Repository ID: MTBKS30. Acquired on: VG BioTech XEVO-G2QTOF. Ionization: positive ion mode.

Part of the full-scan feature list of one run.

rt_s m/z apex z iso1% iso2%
558 478.287 1.6e2 - - -
558 195.992 1.8e2 - - -
559 223.990 2.3e2 - - -
559 279.229 2.0e2 - - -
559 284.908 1.2e2 - - -
559 140.997 1.1e2 - - -
559 520.327 2.4e2 - - -
559 148.058 2.1e2 - - -
559 158.963 1.7e2 - - -
559 521.344 1.4e2 - - -
559 326.383 1.2e2 - - -
559 186.978 3.2e2 - - -
559 184.990 2.3e2 - - -
559 335.197 1.2e2 - - -
559 142.986 1.5e2 - - -
559 297.248 1.2e2 - - -
560 163.040 3.9e2 - - -
561 311.255 4.0e2 1 32 -
561 148.062 1.8e2 - - -
561 297.240 1.2e2 - - -
562 520.341 1.5e2 - - -
562 140.995 2.0e2 - - -
562 186.982 3.2e2 - - -
562 449.114 2.5e2 - - -
562 131.532 2.4e2 - - -
562 158.960 1.8e2 - - -
562 281.249 1.7e2 - - -
562 156.993 1.6e2 - - -
563 156.989 1.2e2 - - -
563 158.963 1.1e2 - - -
563 160.097 1.9e2 - - -
563 142.119 2.0e2 - - -
563 176.092 1.5e2 - - -
564 311.262 3.5e2 - - -
564 284.912 1.3e2 - - -
564 113.102 1.2e2 - - -
564 113.016 2.8e2 - - -
564 149.928 1.4e2 - - -
564 449.109 1.6e2 - - -
564 141.981 2.4e2 - - -
565 186.978 2.0e2 - - -
565 381.084 1.3e2 - - -
565 279.233 2.0e2 - - -
565 91.505 2.7e2 - - -
565 102.032 1.9e2 - - -
565 255.234 2.9e2 - - -
566 224.163 4.0e2 - - -
566 148.057 1.5e2 - - -
566 335.202 1.3e2 - - -
566 226.179 1.5e2 - - -
566 151.037 1.4e2 - - -
566 255.228 2.0e2 - - -
566 223.989 1.8e2 - - -
567 156.988 1.4e2 - - -
567 353.206 1.4e2 - - -
567 225.194 1.2e2 - - -
567 147.930 1.8e2 - - -
568 188.961 1.8e2 - - -
568 449.100 1.5e2 - - -
568 148.058 1.8e2 - - -
568 91.502 1.8e2 - - -
568 279.239 1.3e2 - - -
569 112.518 3.8e2 - - -
569 188.957 1.7e2 - - -
569 393.058 1.3e2 - - -
569 449.107 1.8e2 - - -
569 255.229 1.8e2 - - -
569 158.962 1.2e2 - - -
569 141.982 2.2e2 - - -
569 156.992 1.9e2 - - -
569 381.080 1.7e2 - - -
570 279.231 2.5e2 - - -
570 131.534 2.1e2 - - -
570 128.109 1.5e2 - - -
570 149.933 1.3e2 - - -
571 113.016 4.4e2 - - -
571 142.123 3.3e2 - - -
571 94.046 1.8e2 - - -
571 110.019 1.6e2 - - -
571 160.098 1.4e2 - - -
572 140.995 1.7e2 - - -
572 158.960 1.5e2 - - -
572 190.959 1.6e2 - - -
572 227.195 1.2e2 - - -
572 281.252 1.5e2 - - -
572 295.228 1.4e2 - - -
573 381.074 1.3e2 - - -
573 281.245 2.7e2 - - -
573 449.116 1.6e2 - - -
573 128.104 1.5e2 - - -
573 355.098 1.8e2 - - -
573 165.985 1.4e2 - - -
573 311.255 2.8e2 - - -
573 176.092 2.2e2 - - -
574 297.242 1.3e2 - - -
574 225.196 1.2e2 - - -
574 149.929 1.2e2 - - -
574 255.232 3.6e2 1 24 -
574 151.035 1.4e2 - - -
574 509.169 1.1e2 - - -
574 112.521 2.0e2 - - -
574 156.988 1.8e2 - - -
574 153.125 1.4e2 - - -
575 354.405 2.8e2 - - -
575 141.983 1.9e2 - - -
575 140.996 2.4e2 - - -
575 176.089 1.5e2 - - -
575 225.192 1.4e2 - - -
575 311.247 1.2e2 - - -
576 94.044 1.3e2 - - -
576 177.055 1.3e2 - - -
576 186.980 4.1e2 - - -
576 90.507 3.5e2 - - -
576 182.958 1.1e2 - - -
576 176.092 1.5e2 - - -
577 149.927 1.4e2 - - -
577 171.148 1.1e2 - - -
577 140.991 1.5e2 - - -
577 160.095 1.8e2 - - -
577 190.953 1.1e2 - - -
577 354.413 2.9e2 - - -
577 142.119 2.0e2 - - -
577 142.990 1.3e2 - - -
577 132.530 1.2e2 - - -
577 449.113 1.1e2 - - -
578 223.987 2.0e2 - - -
578 279.235 2.1e2 - - -
578 355.100 1.2e2 - - -
578 110.021 1.8e2 - - -
578 186.986 2.1e2 - - -
578 449.103 1.2e2 - - -
579 319.230 1.4e2 - - -
579 101.069 1.2e2 - - -
579 139.988 4.4e2 - - -
579 113.015 3.8e2 - - -
579 147.928 1.4e2 - - -
579 114.013 1.1e2 - - -
580 113.103 1.5e2 - - -
580 279.230 1.7e2 - - -
580 354.401 1.5e2 - - -
580 149.932 1.4e2 - - -
580 131.532 2.4e2 - - -
580 283.262 1.7e2 - - -
580 128.105 2.2e2 - - -
580 381.070 1.2e2 - - -
580 94.044 1.5e2 - - -
582 91.503 2.2e2 - - -
582 90.508 3.5e2 - - -
582 449.106 2.1e2 - - -
582 176.092 2.1e2 - - -
582 223.990 1.8e2 - - -
582 156.989 1.4e2 - - -
582 113.017 3.2e2 - - -
583 112.518 3.2e2 - - -
583 284.906 1.7e2 - - -
583 158.964 1.2e2 - - -
583 128.108 1.5e2 - - -
583 130.047 1.5e2 - - -
583 142.993 1.4e2 - - -
584 223.988 2.5e2 - - -
584 182.963 2.0e2 - - -
584 151.035 1.4e2 - - -
584 110.017 1.7e2 - - -
584 147.932 1.4e2 - - -
585 142.125 1.5e2 - - -
585 225.198 1.6e2 - - -
585 151.038 1.4e2 - - -
585 129.054 1.2e2 - - -
586 163.034 3.1e2 - - -
586 255.234 2.7e2 - - -
586 156.991 1.6e2 - - -
586 127.039 1.1e2 - - -
586 279.232 2.3e2 - - -
586 311.257 1.2e2 - - -
587 188.956 1.8e2 - - -
587 284.915 1.6e2 - - -
587 449.113 1.5e2 - - -
587 176.091 1.9e2 - - -
587 158.963 1.4e2 - - -
587 354.408 1.9e2 - - -
587 163.042 2.6e2 - - -
587 223.985 2.5e2 - - -
587 160.096 1.9e2 - - -
587 182.959 1.4e2 - - -
587 267.270 1.2e2 - - -
588 130.049 2.5e2 - - -
588 140.993 2.1e2 - - -
588 186.978 2.4e2 - - -
588 151.034 2.1e2 - - -
588 353.084 1.1e2 - - -
588 509.178 1.2e2 - - -
589 283.264 1.2e2 - - -
589 91.503 2.5e2 - - -
589 140.997 1.4e2 - - -
589 158.959 1.2e2 - - -
589 226.186 1.1e2 - - -
590 147.932 1.8e2 - - -
590 224.167 4.1e2 - - -
590 142.125 2.7e2 - - -
590 449.104 2.4e2 - - -
